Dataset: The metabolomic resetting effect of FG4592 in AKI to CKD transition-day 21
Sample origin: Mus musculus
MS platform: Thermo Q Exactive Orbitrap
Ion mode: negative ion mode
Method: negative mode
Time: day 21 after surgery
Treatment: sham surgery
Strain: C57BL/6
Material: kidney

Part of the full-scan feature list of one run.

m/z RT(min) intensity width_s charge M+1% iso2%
222.077 4.78 3.4e4 12 - - -
129.018 4.78 1.6e5 27 - - -
188.092 4.78 8.0e4 31 - - -
143.914 4.79 2.8e5 2 - - -
130.982 4.79 2.7e5 2 - - -
119.033 4.80 8.3e4 7 - - -
130.982 4.82 2.7e5 5 - - -
169.061 4.82 2.7e4 26 - - -
116.070 4.83 3.7e5 5 - - -
143.914 4.83 3.0e5 6 - - -
104.034 4.84 1.5e5 55 - - -
118.050 4.84 1.9e5 3 - - -
134.046 4.86 3.9e5 18 - - -
215.032 4.86 3.6e4 64 - - -
134.894 4.86 5.5e5 2 - - -
117.018 4.86 2.3e5 6 - - -
144.065 4.86 1.7e5 7 - - -
203.049 4.87 4.1e4 11 - - -
137.023 4.90 2.4e5 4 - - -
99.924 4.90 3.9e4 90 - - -
237.092 4.90 3.7e4 8 - - -
187.905 4.90 2.6e4 38 - - -
325.108 4.91 4.5e4 5 1 32 -
175.959 4.92 4.2e4 137 - - -
190.054 4.93 9.7e4 9 - - -
137.023 4.94 2.4e5 5 - - -
151.025 4.94 2.1e5 28 - - -
118.050 4.94 1.8e5 10 - - -
144.915 4.94 4.3e4 58 - - -
130.982 4.96 2.7e5 5 - - -
117.018 4.96 2.6e5 7 - - -
269.067 4.96 2.9e4 9 - - -
255.881 4.99 4.7e4 40 - - -
235.953 4.99 3.4e4 33 - - -
143.914 5.00 3.3e5 9 - - -
178.948 5.00 3.1e4 46 - - -
274.891 5.00 2.9e4 16 - - -
247.963 5.00 2.9e4 46 - - -
124.039 5.02 2.8e5 43 - - -
137.023 5.02 2.3e5 3 - - -
266.090 5.03 4.3e4 10 - - -
118.050 5.04 1.6e5 2 - - -
252.088 5.04 5.2e4 12 - - -
349.996 5.05 6.3e4 5 - - -
116.906 5.06 2.2e5 2 - - -
156.065 5.07 6.0e5 7 1 8 -
117.018 5.07 2.4e5 5 - - -
393.986 5.07 3.6e4 6 - - -
330.070 5.07 4.7e5 4 1 11 -
535.155 5.07 3.8e5 3 1 23 -
303.051 5.07 3.8e5 4 1 10 29
268.071 5.07 1.9e5 4 - - -
120.900 5.07 1.5e5 3 - - -
351.035 5.07 1.4e5 4 1 11 35
335.062 5.07 1.2e5 4 - - -
397.032 5.07 8.6e4 4 - - -
557.137 5.07 5.9e4 4 - - -
603.130 5.07 5.9e4 3 1 27 -
385.010 5.07 4.7e4 4 - - -
415.005 5.07 3.2e4 4 - - -
619.108 5.07 3.1e4 4 - - -
383.115 5.09 2.9e5 8 1 18 5
381.055 5.09 1.4e5 4 1 22 14
428.978 5.09 8.8e4 3 - - -
430.975 5.09 7.1e4 4 - - -
366.999 5.09 6.1e4 4 - - -
293.055 5.09 4.3e4 7 - - -
571.132 5.09 3.1e4 3 - - -
220.918 5.10 4.7e5 9 1 6 101
224.912 5.10 1.5e5 9 - - -
432.972 5.10 2.8e4 3 - - -
116.034 5.11 2.2e5 32 - - -
188.002 5.11 1.3e5 9 - - -
320.074 5.11 2.5e4 7 - - -
131.034 5.12 2.1e5 31 - - -
293.115 5.12 5.6e4 6 - - -
87.007 5.14 4.0e5 2 1 7 -
145.049 5.15 1.2e5 8 - - -
411.062 5.15 2.6e4 2 - - -
117.018 5.15 2.4e5 12 - - -
116.034 5.15 2.0e5 3 - - -
91.002 5.15 1.7e5 206 - - -
257.078 5.16 1.2e5 7 - - -
328.090 5.16 3.5e4 3 - - -
87.007 5.16 4.3e5 5 - - -
118.050 5.16 1.7e5 2 - - -
318.061 5.17 3.2e4 3 - - -
350.072 5.17 3.2e4 3 - - -
150.041 5.17 4.6e4 6 - - -
396.065 5.17 2.8e4 4 - - -
283.082 5.17 2.5e4 3 - - -
131.034 5.18 1.8e5 3 - - -
159.085 5.18 9.9e4 22 - - -
365.136 5.20 7.4e4 4 1 23 -
137.023 5.21 2.5e5 7 - - -
218.963 5.22 3.1e4 28 - - -
116.034 5.23 2.0e5 1 1 7 -
118.050 5.23 1.6e5 5 - - -
122.897 5.24 1.4e5 13 - - -
119.906 5.24 3.6e4 13 - - -
164.057 5.25 1.2e5 9 - - -
170.081 5.26 3.3e4 20 - - -
162.900 5.26 2.8e4 8 - - -
125.046 5.26 2.7e4 6 - - -
153.041 5.26 2.6e4 5 - - -
87.007 5.26 4.3e5 10 - - -
129.018 5.26 1.6e5 3 1 9 -
146.960 5.26 1.5e5 175 - - -
237.092 5.26 5.2e4 4 - - -
224.056 5.26 3.0e4 3 - - -
189.112 5.27 5.1e4 6 - - -
322.802 5.27 3.8e4 8 - - -
444.974 5.28 1.4e5 5 1 16 98
260.822 5.28 8.0e4 10 - - -
326.796 5.28 6.6e4 7 - - -
262.820 5.29 8.7e4 9 - - -
173.957 5.29 5.6e4 14 - - -
264.817 5.29 3.2e4 8 - - -
222.897 5.29 4.4e5 13 1 4 104
360.072 5.29 4.2e5 3 1 11 -
166.887 5.29 9.8e4 12 - - -
324.799 5.29 9.3e4 6 - - -
448.967 5.29 5.1e4 5 - - -
117.909 5.29 3.7e4 14 - - -
226.891 5.30 1.6e5 13 - - -
328.793 5.30 2.6e4 7 - - -
165.893 5.31 2.5e4 10 - - -
251.079 5.32 1.9e5 3 1 12 -
269.078 5.32 3.7e4 3 - - -
315.084 5.32 2.6e4 4 - - -
172.957 5.33 5.2e5 15 - - -
137.034 5.33 1.7e5 515 - - -
154.946 5.33 1.1e5 15 - - -
334.863 5.33 9.9e4 11 - - -
147.044 5.33 9.3e4 2 - - -
336.860 5.33 9.2e4 14 - - -
161.899 5.33 5.8e4 12 - - -
338.856 5.33 4.2e4 11 - - -
188.092 5.34 3.4e5 5 1 7 -
275.097 5.34 3.1e4 15 - - -
362.184 5.34 2.9e4 3 - - -
335.066 5.35 2.9e4 3 - - -
124.039 5.36 3.2e5 26 - - -
297.119 5.36 1.1e5 4 - - -
357.090 5.36 5.1e4 4 - - -
251.114 5.36 4.0e4 3 - - -
125.034 5.38 2.1e5 51 - - -
266.090 5.38 7.3e4 4 - - -
383.115 5.39 5.3e5 4 - - -
147.044 5.39 4.3e5 6 - - -
87.007 5.39 4.3e5 16 - - -
257.078 5.39 2.4e5 6 - - -
303.084 5.39 8.7e4 5 - - -
196.061 5.39 2.7e4 6 - - -
293.055 5.41 3.4e5 6 1 12 31
137.023 5.41 2.7e5 12 - - -
252.088 5.41 2.5e5 4 - - -
193.061 5.41 1.8e5 6 - - -
320.074 5.41 1.3e5 5 - - -
161.081 5.41 4.5e4 9 - - -
150.041 5.41 3.4e4 9 - - -
175.060 5.41 3.3e4 10 - - -
341.085 5.41 3.2e4 6 - - -
347.135 5.41 2.9e4 6 - - -
155.107 5.41 2.6e4 7 - - -
122.023 5.43 5.0e5 66 - - -
218.103 5.43 1.3e5 11 - - -
263.997 5.43 7.7e4 7 - - -
253.032 5.43 5.0e4 5 - - -
247.963 5.43 3.7e4 30 - - -
232.119 5.43 3.6e4 6 - - -
189.076 5.43 3.1e4 12 - - -
229.119 5.43 2.6e4 7 - - -
207.077 5.43 2.6e4 8 - - -
433.071 5.43 2.5e4 4 - - -
147.044 5.45 6.1e5 3 1 11 -
129.054 5.45 4.9e5 9 - - -
115.919 5.45 3.8e5 7 - - -
278.052 5.45 2.9e5 9 1 18 11
364.089 5.45 2.8e5 10 - - -
208.934 5.45 2.1e5 8 - - -
274.094 5.45 2.0e5 15 - - -
164.063 5.45 1.8e5 6 - - -
118.050 5.45 1.8e5 12 - - -
246.994 5.45 1.8e5 6 - - -
294.030 5.45 1.7e5 8 1 12 -
232.059 5.45 1.5e5 7 - - -
164.078 5.45 1.2e5 8 - - -
215.032 5.45 1.2e5 7 - - -
210.931 5.45 9.3e4 6 - - -
466.173 5.45 8.5e4 5 - - -
164.076 5.45 7.7e4 10 - - -
397.126 5.45 7.5e4 7 1 38 -
431.077 5.45 6.9e4 8 - - -
308.099 5.45 6.6e4 9 - - -
338.038 5.45 6.4e4 5 - - -
164.061 5.45 5.6e4 6 - - -
312.003 5.45 5.5e4 9 - - -
210.077 5.45 5.0e4 9 - - -
100.932 5.45 4.7e4 6 - - -
